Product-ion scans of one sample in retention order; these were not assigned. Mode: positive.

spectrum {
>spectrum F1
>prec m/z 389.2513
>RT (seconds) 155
	89.0606 = 47
	124.0860 = 22
	133.0883 = 61
	144.0851 = 20
	165.0996 = 15
	276.1387 = 15
	278.1289 = 16
	282.1660 = 18
	387.2350 = 172
	389.2515 = 999
}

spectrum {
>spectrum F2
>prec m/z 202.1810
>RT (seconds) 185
	109.0452 = 13
	137.0931 = 13
	156.1786 = 31
	174.1866 = 411
	175.1905 = 13
	177.9481 = 12
	184.1402 = 18
	184.1687 = 128
	187.0544 = 14
	202.1816 = 999
}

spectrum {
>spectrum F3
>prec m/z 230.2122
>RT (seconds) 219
	95.0821 = 33
	184.2006 = 28
	186.1847 = 34
	194.1034 = 28
	196.0772 = 33
	202.2159 = 236
	203.2256 = 46
	212.2027 = 142
	214.8697 = 28
	230.2137 = 999
}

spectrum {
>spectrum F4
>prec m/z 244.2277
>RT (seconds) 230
	81.0682 = 96
	83.0869 = 100
	95.0837 = 136
	97.1014 = 144
	99.1136 = 136
	156.1394 = 144
	226.2175 = 128
	227.2079 = 176
	244.2314 = 999
}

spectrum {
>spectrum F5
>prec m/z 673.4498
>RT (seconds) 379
	201.1592 = 7
	283.2596 = 9
	311.2966 = 27
	312.2977 = 22
	363.1635 = 45
	389.1827 = 8
	407.1901 = 65
	615.4418 = 112
	616.4433 = 40
	673.4505 = 999
}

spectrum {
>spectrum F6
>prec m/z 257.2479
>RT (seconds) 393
	83.0900 = 76
	90.0626 = 96
	117.0905 = 135
	121.0893 = 86
	123.1152 = 72
	131.0950 = 97
	148.1226 = 86
	177.1369 = 92
	201.1906 = 72
	257.2498 = 999
}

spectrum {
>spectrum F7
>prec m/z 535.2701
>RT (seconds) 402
	311.2979 = 99
	389.1746 = 72
	405.2066 = 135
	419.2251 = 116
	420.2342 = 98
	435.2543 = 146
	447.2222 = 203
	448.2230 = 76
	507.2782 = 121
	535.2727 = 999
}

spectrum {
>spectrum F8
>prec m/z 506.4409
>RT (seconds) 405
	85.1000 = 34
	151.1511 = 26
	311.2951 = 999
	312.3001 = 197
	317.2831 = 22
	370.9814 = 24
	506.4397 = 122
}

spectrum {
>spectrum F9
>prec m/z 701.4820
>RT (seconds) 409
	81.0723 = 32
	163.1511 = 58
	184.0708 = 61
	191.1411 = 47
	311.2966 = 82
	312.2945 = 41
	416.3194 = 102
	417.3238 = 51
	697.4853 = 38
	701.4816 = 999
}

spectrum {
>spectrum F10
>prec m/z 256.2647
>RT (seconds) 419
	93.0689 = 63
	106.9420 = 47
	196.7718 = 47
	256.2673 = 999
}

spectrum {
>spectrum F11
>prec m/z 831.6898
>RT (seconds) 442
	283.2629 = 999
	284.2671 = 166
	311.2943 = 830
	312.2967 = 181
	313.2965 = 21
}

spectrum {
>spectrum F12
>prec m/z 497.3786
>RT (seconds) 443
	83.0873 = 143
	98.9847 = 999
	109.0853 = 58
	113.1006 = 68
	116.9944 = 112
	123.1173 = 183
	151.1472 = 75
	312.3079 = 60
	457.3377 = 84
	497.3809 = 956
}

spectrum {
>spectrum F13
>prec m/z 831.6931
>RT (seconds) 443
	283.2637 = 995
	284.2663 = 175
	285.2697 = 22
	311.2949 = 999
	312.2983 = 204
	313.3039 = 23
}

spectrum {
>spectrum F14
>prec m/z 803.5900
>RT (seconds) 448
	129.0560 = 33
	133.0857 = 39
	311.2974 = 34
	367.3581 = 36
	368.3683 = 100
	369.3672 = 27
	563.5037 = 23
	800.6326 = 24
	801.5723 = 81
	803.5860 = 999
}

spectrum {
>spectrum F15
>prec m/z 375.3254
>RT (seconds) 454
	95.0879 = 155
	99.1178 = 127
	123.0423 = 999
	128.0630 = 136
	247.1495 = 141
	247.1755 = 141
	331.2552 = 131
	332.2702 = 188
	373.3083 = 361
	375.3292 = 703
}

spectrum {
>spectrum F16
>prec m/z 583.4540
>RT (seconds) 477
	85.1020 = 22
	95.0845 = 55
	116.9984 = 24
	158.0658 = 20
	167.0896 = 21
	280.1995 = 22
	339.3096 = 30
	563.5505 = 26
	580.5518 = 32
	583.4525 = 999
}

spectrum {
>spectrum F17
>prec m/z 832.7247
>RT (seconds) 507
	283.2632 = 114
	284.2678 = 55
	311.2946 = 304
	312.2993 = 69
	549.2444 = 54
	550.2466 = 76
	829.5591 = 110
	829.6143 = 74
	830.6313 = 56
	832.7233 = 999
}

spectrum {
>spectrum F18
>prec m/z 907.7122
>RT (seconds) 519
	227.2024 = 150
	255.2327 = 999
	256.2361 = 151
	257.2362 = 22
	283.2637 = 948
	284.2675 = 199
	311.2949 = 171
	312.3010 = 28
}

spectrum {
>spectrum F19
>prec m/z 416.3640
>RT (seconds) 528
	123.0804 = 39
	135.0813 = 29
	149.0964 = 29
	150.0674 = 67
	151.0754 = 720
	152.0803 = 50
	177.0901 = 104
	191.1081 = 158
	205.1257 = 49
	416.3642 = 999
}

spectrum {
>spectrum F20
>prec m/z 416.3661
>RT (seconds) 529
	122.0714 = 30
	123.0815 = 49
	149.0974 = 28
	150.0684 = 106
	151.0759 = 724
	152.0825 = 66
	177.0932 = 100
	191.1069 = 127
	205.1233 = 49
	416.3659 = 999
}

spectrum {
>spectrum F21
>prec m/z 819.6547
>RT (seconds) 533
	227.2028 = 59
	255.2323 = 999
	256.2353 = 142
	283.2641 = 889
	284.2655 = 174
	285.2672 = 22
	311.2959 = 92
	312.2960 = 39
}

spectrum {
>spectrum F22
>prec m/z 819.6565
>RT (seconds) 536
	95.0856 = 29
	227.2012 = 530
	255.2326 = 795
	256.2345 = 185
	283.2634 = 999
	284.2630 = 105
	285.2668 = 27
	311.2961 = 527
	312.2993 = 102
	313.3007 = 21
}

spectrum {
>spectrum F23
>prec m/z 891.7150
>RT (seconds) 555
	255.2328 = 132
	256.2364 = 27
	283.2638 = 999
	284.2667 = 210
	311.2959 = 124
	312.2977 = 32
	327.2918 = 20
}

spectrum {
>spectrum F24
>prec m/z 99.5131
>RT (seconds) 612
	88.0043 = 96
	88.0234 = 289
	97.0095 = 999
	99.5147 = 275
}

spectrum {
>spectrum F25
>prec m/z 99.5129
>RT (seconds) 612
	74.9376 = 114
	77.9599 = 117
	79.0024 = 138
	87.0035 = 88
	88.0062 = 85
	96.0075 = 207
	97.0097 = 999
	98.0074 = 598
}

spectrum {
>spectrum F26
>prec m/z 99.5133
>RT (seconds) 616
	78.9966 = 51
	87.0053 = 907
	87.0429 = 104
	88.0022 = 154
	88.0250 = 43
	89.0050 = 109
	90.9469 = 73
	96.0094 = 999
	97.0097 = 947
	98.0075 = 91
}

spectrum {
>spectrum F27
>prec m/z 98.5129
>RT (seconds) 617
	87.0066 = 673
	88.0037 = 378
	89.9513 = 77
	90.9479 = 86
	95.0350 = 243
	96.0099 = 999
	96.9466 = 60
	97.0114 = 283
}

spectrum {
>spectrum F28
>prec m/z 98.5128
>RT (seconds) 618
	79.0196 = 204
	86.0062 = 172
	87.0055 = 743
	88.9516 = 132
	95.0120 = 312
	96.0108 = 999
	97.0109 = 304
}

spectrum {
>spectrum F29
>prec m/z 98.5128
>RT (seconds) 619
	87.0039 = 612
	88.0230 = 151
	90.9482 = 167
	95.0127 = 130
	95.0295 = 90
	96.0103 = 999
	97.0109 = 212
}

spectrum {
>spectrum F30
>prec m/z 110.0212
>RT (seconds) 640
	77.9997 = 315
	86.9840 = 165
	87.0048 = 465
	88.0614 = 67
	90.0079 = 162
	90.9492 = 296
	95.0128 = 255
	96.0102 = 999
	98.0055 = 121
}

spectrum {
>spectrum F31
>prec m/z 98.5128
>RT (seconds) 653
	87.0038 = 291
	95.0114 = 125
	96.0101 = 999
	98.5148 = 139
}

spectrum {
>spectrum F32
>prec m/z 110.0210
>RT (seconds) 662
	86.0076 = 979
	87.0050 = 999
	96.0126 = 616
	97.9269 = 404
	105.0151 = 818
}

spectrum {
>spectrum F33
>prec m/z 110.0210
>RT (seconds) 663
	77.9990 = 131
	85.9650 = 231
	87.0054 = 312
	90.9508 = 77
	95.0144 = 189
	96.0103 = 999
	99.0031 = 139
	99.1382 = 62
	105.0152 = 355
	105.0996 = 46
}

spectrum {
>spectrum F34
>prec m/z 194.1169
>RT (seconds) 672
	92.8992 = 96
	152.9033 = 120
	153.0384 = 143
	169.9295 = 112
	171.8786 = 66
	175.1033 = 201
	178.9163 = 85
	188.9250 = 81
	194.1157 = 999
}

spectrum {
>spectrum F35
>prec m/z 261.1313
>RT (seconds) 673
	145.0972 = 75
	165.9975 = 114
	188.9841 = 82
	214.9360 = 82
	222.8426 = 82
	232.0792 = 174
	245.1027 = 171
	247.9519 = 103
	259.1167 = 114
	261.1322 = 999
}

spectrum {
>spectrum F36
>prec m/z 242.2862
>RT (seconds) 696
	85.1011 = 73
	211.0859 = 79
	236.8792 = 114
	242.2851 = 999
}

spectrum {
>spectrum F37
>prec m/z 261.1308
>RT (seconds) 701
	158.0997 = 144
	188.1036 = 102
	190.8793 = 74
	208.8719 = 91
	259.0997 = 95
	261.1311 = 999
}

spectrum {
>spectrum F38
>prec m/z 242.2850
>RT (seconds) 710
	113.1332 = 149
	242.2869 = 999
}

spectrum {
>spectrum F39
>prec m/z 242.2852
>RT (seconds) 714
	130.0780 = 78
	242.2868 = 999
}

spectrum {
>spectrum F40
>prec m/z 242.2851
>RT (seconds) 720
	85.1027 = 130
	127.1482 = 32
	208.8889 = 39
	242.2861 = 999
}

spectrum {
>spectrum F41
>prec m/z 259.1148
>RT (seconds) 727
	102.0657 = 122
	210.1306 = 51
	257.2990 = 61
	259.1157 = 999
}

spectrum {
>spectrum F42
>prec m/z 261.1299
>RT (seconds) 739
	246.8845 = 53
	259.1107 = 121
	259.2785 = 61
	261.1306 = 999
}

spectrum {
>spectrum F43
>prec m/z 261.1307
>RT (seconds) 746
	188.9182 = 66
	236.8731 = 51
	259.1216 = 230
	261.1306 = 999
}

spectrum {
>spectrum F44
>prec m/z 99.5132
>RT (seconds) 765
	87.0052 = 888
	87.0482 = 21
	88.0042 = 203
	92.9478 = 49
	92.9824 = 37
	96.0096 = 714
	96.0863 = 66
	97.0097 = 999
	98.0086 = 75
}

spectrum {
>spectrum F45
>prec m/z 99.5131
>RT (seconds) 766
	78.9994 = 175
	87.0050 = 614
	88.0038 = 361
	90.9467 = 64
	96.0104 = 888
	96.9560 = 62
	97.0099 = 999
}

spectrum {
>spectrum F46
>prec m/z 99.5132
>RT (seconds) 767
	87.0043 = 402
	88.0055 = 223
	89.0038 = 111
	90.9491 = 54
	92.9494 = 41
	93.0021 = 37
	96.0107 = 492
	97.0105 = 999
	98.0068 = 295
}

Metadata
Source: Homo sapiens
MS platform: maXis
Study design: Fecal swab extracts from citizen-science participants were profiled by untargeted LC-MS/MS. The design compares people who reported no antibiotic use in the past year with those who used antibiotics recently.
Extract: 90% ethanol
Method: RP C18 LC-MS/MS positive, maXis qTOF
Material: feces (swab extract)
Study: AMG 500 antibiotics 09222016
Keywords: Fecal, American Gut, antibiotic
Repository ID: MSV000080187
